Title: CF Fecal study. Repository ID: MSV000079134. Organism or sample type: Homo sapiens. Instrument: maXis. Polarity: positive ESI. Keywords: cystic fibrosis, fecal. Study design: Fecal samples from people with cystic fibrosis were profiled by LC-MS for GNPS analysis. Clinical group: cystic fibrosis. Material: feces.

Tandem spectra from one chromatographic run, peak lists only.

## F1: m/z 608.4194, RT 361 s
135.1163=0.09|195.1369=0.10|207.1407=0.09|221.1539=0.13|235.1654=0.07|247.1674=0.12|263.2030=0.08|322.2665=0.07|339.2744=0.07|357.2774=1.00|358.2813=0.36|375.2843=0.07|383.3318=0.09|431.2482=0.23|432.2544=0.08|433.2490=0.09|449.2603=0.59|450.2552=0.19|451.2525=0.10|467.2616=0.24|599.4236=0.10|608.4205=0.25

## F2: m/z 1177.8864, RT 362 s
181.1225=0.01|189.1641=0.01|195.1371=0.02|215.1795=0.01|229.1943=0.01|243.2111=0.02|321.2577=0.02|339.2690=0.13|340.2717=0.04|357.2823=1.00|357.8989=0.02|358.2835=0.57|359.2856=0.06|375.2902=0.15|376.2937=0.03|767.5828=0.02|768.5802=0.01|785.5962=0.69|786.5989=0.52|787.5986=0.11|788.6005=0.02

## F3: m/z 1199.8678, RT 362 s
415.2835=1.00|416.2859=0.23|417.2886=0.03|433.2926=0.09|434.2949=0.03|807.5753=0.45|808.5778=0.18|809.5803=0.05|810.5830=0.01

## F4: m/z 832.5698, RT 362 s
216.0619=0.03|268.2646=0.04|299.2582=0.42|300.2615=0.12|357.2799=0.14|358.2796=0.08|367.3001=0.02|375.2907=0.04|383.3308=0.07|385.3098=0.02|401.3389=0.05|402.3441=0.02|419.3464=0.02|422.2672=0.06|423.2705=0.02|437.3625=0.02|438.3610=0.03|440.2775=1.00|441.2798=0.27|442.2849=0.05|443.2116=0.02|443.3121=0.02

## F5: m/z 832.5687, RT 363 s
217.1886=0.06|268.2623=0.05|299.2590=0.46|299.3019=0.05|300.2637=0.12|339.2675=0.08|357.2771=0.39|358.2817=0.09|367.2998=0.07|375.2929=0.11|376.2989=0.04|383.3297=0.11|384.3310=0.07|386.3076=0.05|401.3398=0.08|422.2652=0.10|437.1929=0.05|438.3537=0.07|440.2779=1.00|441.2793=0.30|442.2798=0.07|443.3155=0.08

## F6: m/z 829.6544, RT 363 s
201.1669=0.06|299.2585=0.57|339.2664=0.07|357.2786=0.76|358.2810=0.15|367.2968=0.14|375.2881=0.12|379.2228=0.12|383.3304=0.20|384.3359=0.11|385.3062=0.08|399.3237=0.06|401.3437=0.13|417.3329=0.08|419.3479=0.08|420.3559=0.06|422.2669=0.10|437.1935=0.11|438.3524=0.12|439.3616=0.07|440.2756=1.00|441.2787=0.16

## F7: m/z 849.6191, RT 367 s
365.3173=0.05|374.2798=0.04|383.3272=0.07|413.2655=1.00|414.2694=0.23|415.2748=0.04|454.3886=0.10|455.3928=0.05|458.3310=0.07|459.3447=0.34|460.3470=0.10|477.3503=0.05|847.4677=0.04|849.6213=0.08

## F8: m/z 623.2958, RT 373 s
129.1022=0.29|155.0098=0.25|162.1116=0.25|211.0325=0.26|234.9720=0.25|288.9294=0.31|289.9399=0.25|290.9289=0.29|290.9991=0.20|311.9482=0.21|322.2714=1.00|323.2712=0.37|349.9609=0.23|393.9721=0.53|455.9865=0.36|469.2840=0.22|475.9907=0.23|478.0613=0.25|540.0076=0.53|541.0002=0.23|558.0156=0.31|623.2969=0.24

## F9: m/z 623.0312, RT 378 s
155.0082=0.26|216.9660=0.28|234.9747=0.27|269.9427=0.19|353.9539=0.23|393.9720=0.34|413.9777=0.25|415.9720=0.52|456.0005=0.20|475.9987=0.45|476.9882=0.27|540.0039=0.86|558.0120=0.29|623.0275=1.00

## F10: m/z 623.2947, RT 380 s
98.9835=0.19|155.0105=0.47|165.0892=0.27|168.0006=0.30|211.0358=0.22|234.9756=0.39|269.9366=0.31|289.9460=0.19|290.9999=0.24|373.9611=0.21|395.9741=0.42|413.9756=0.33|451.2806=0.28|469.2925=0.27|477.9949=0.27|540.0027=1.00|541.0143=0.28|558.0214=0.20|605.2715=0.30

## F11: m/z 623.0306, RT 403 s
184.9650=0.36|234.9851=0.18|267.9410=0.29|283.0195=0.26|289.9467=0.24|291.9397=0.26|331.9538=0.26|351.9629=0.29|353.9594=0.29|413.9776=0.47|415.9718=0.40|431.2586=0.22|455.9840=0.26|457.9815=0.33|475.9939=0.25|477.9883=0.26|540.0054=1.00|558.0213=0.52|621.3036=0.48|623.0262=0.79

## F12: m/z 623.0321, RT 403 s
165.0897=0.41|168.0065=0.17|182.9673=0.29|234.9823=0.19|246.9141=0.22|247.9259=0.20|289.9439=0.31|309.9505=0.24|351.9612=0.18|394.9689=0.17|413.9774=0.40|455.9978=0.25|457.9891=0.19|477.9897=0.41|540.0042=1.00|542.4177=0.18|558.0128=0.50|602.0231=0.25|621.2961=0.45|623.0305=0.61

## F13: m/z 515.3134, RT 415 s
104.1079=0.45|146.9829=0.31|184.0694=0.11|203.1447=0.12|313.2713=0.49|314.2726=0.10|343.2220=0.10|459.2465=1.00|460.2466=0.21|467.1968=0.07|478.3253=0.15

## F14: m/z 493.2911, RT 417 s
98.9864=0.04|104.1068=0.22|105.1049=0.02|125.0015=0.08|155.0121=0.04|165.0878=0.05|166.0578=0.03|171.0805=0.03|184.0733=1.00|185.0771=0.03|229.0559=0.02|247.2394=0.03|258.1132=0.03|313.2723=0.05|478.3287=0.09

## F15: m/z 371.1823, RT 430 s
107.0864=0.11|130.9902=0.10|135.1136=0.12|147.1162=0.09|161.0024=0.09|166.0045=0.09|183.0222=0.09|198.0441=0.19|199.0371=0.09|215.0464=0.09|216.0553=0.12|218.0569=0.10|251.0877=0.09|285.1065=0.09|298.2705=0.10|333.1638=0.22|335.1627=0.21|351.1735=0.29|352.1803=0.10|354.2961=0.09|369.1829=1.00|371.1814=0.54

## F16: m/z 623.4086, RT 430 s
162.0232=0.08|165.0911=1.00|166.0944=0.15|167.9976=0.15|177.0906=0.14|274.9314=0.08|287.9494=0.13|289.9398=0.13|292.2998=0.10|352.9466=0.13|413.9742=0.12|415.9693=0.09|427.3540=0.30|428.3592=0.23|475.9902=0.12|477.9913=0.16|540.0062=0.38|541.0097=0.09|542.0054=0.12|542.3239=0.12|623.4075=0.20

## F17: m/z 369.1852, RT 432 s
119.0863=0.03|133.0996=0.04|147.9946=0.04|159.9918=0.04|166.0036=0.04|172.9982=0.04|187.0226=0.04|197.0388=0.08|198.0444=0.06|201.0345=0.03|213.0356=0.05|215.0506=0.06|216.0554=0.08|230.0355=0.03|265.1011=0.06|333.1640=0.28|334.1684=0.04|335.1606=0.09|351.1754=0.26|352.1753=0.07|353.1717=0.08|369.1845=1.00

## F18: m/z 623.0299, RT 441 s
180.9750=0.41|184.0732=0.44|208.9644=0.27|373.9712=0.34|393.9732=0.70|413.9736=0.32|415.9756=0.26|455.9824=0.56|457.9774=0.31|475.9938=0.33|477.9874=0.26|478.9842=0.25|540.0043=1.00|599.2892=0.24|621.3047=0.27|623.0283=0.98

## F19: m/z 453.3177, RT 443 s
115.0393=0.05|133.0996=0.06|159.1150=0.06|189.1611=0.08|190.1668=0.05|191.1812=0.05|203.1777=0.17|205.1576=0.08|221.1899=0.09|235.1738=0.05|249.1924=0.05|261.1857=0.07|409.3440=0.06|425.3406=0.08|437.3390=0.12|453.3183=1.00

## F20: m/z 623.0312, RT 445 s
165.0895=1.00|166.0935=0.17|207.9848=0.21|331.9542=0.22|393.9746=0.30|413.9838=0.17|415.9636=0.12|427.3503=0.20|445.3584=0.21|455.9940=0.13|475.9897=0.13|477.9888=0.17|540.0070=0.47|558.0204=0.13|623.0314=0.60

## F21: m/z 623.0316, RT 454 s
167.0659=0.20|269.9346=0.45|274.9288=0.32|321.2399=1.00|331.9545=0.35|354.9332=0.42|393.9667=0.29|455.9897=0.29|475.9957=0.22|477.9949=0.39|540.0096=0.60|558.0218=0.42|621.3622=0.28|623.0300=0.90

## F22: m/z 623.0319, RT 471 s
205.9755=0.21|234.9769=0.21|246.9247=0.20|267.9381=0.38|329.9615=0.26|331.9561=0.29|353.9546=0.30|373.9636=0.31|393.9661=0.21|416.9535=0.23|455.9814=0.38|475.9899=0.44|540.0090=0.72|558.0258=0.35|623.0267=1.00

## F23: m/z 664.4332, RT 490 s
339.2861=0.29|605.4298=0.26|664.4323=1.00

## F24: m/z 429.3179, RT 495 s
107.0480=0.04|109.1046=0.02|119.0828=0.02|137.0978=0.04|165.0902=1.00|166.0931=0.23|167.0991=0.04|189.1642=0.02|190.0994=0.03|205.1238=0.09|257.2253=0.03|358.3025=0.03|427.3613=0.06|429.3196=0.51

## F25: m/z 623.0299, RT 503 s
125.9935=0.37|165.0866=0.32|167.9982=0.31|311.9534=0.28|321.2386=0.55|323.2389=0.21|331.9513=0.67|339.2917=0.20|393.9669=0.47|395.9651=0.20|455.9905=0.43|475.9958=0.57|477.9846=0.39|540.0043=1.00|558.0079=0.32|605.4034=0.20|619.4432=0.20|623.0292=0.95

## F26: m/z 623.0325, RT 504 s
321.2403=1.00|322.2435=0.42|323.2463=0.07|324.2478=0.03|343.2268=0.01|393.9737=0.02|540.0084=0.02|558.0210=0.01|623.0396=0.02

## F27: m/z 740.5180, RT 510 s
195.0006=0.07|306.2798=1.00|307.2836=0.25|308.2905=0.26|309.3006=0.07|313.2731=0.09|321.2292=0.05|337.2777=0.12|433.2323=0.08|439.2811=0.09|443.3142=0.07|738.4997=0.13

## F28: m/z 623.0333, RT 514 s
165.0918=0.78|166.0977=0.18|215.1450=0.17|393.9719=0.20|413.9772=0.20|429.3695=0.27|447.3888=0.42|477.9890=0.21|540.0079=0.29|623.0341=1.00

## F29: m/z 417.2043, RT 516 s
145.0074=0.07|145.0985=0.06|146.0614=0.05|159.0184=0.06|163.0159=0.05|165.0202=0.08|202.0613=0.07|229.0904=0.06|241.0976=0.05|297.1641=1.00|298.1648=0.23|299.1611=0.23|300.1590=0.06|325.1575=0.14|326.1659=0.08|327.1564=0.22|343.1700=0.32|344.1716=0.22|345.1676=0.13|399.1949=0.24|400.2076=0.09|417.2056=0.77

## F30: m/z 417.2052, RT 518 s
175.0580=0.07|185.0346=0.06|199.0520=0.07|217.0852=0.06|227.0845=0.08|241.1041=0.07|264.2364=0.07|297.1646=0.88|298.1665=0.17|299.1602=0.40|325.1562=0.21|326.1635=0.08|327.1558=0.11|337.2748=0.08|343.1698=0.34|344.1684=0.08|345.1685=0.14|346.1726=0.07|399.1967=0.19|400.2105=0.07|401.1924=0.05|417.2047=1.00
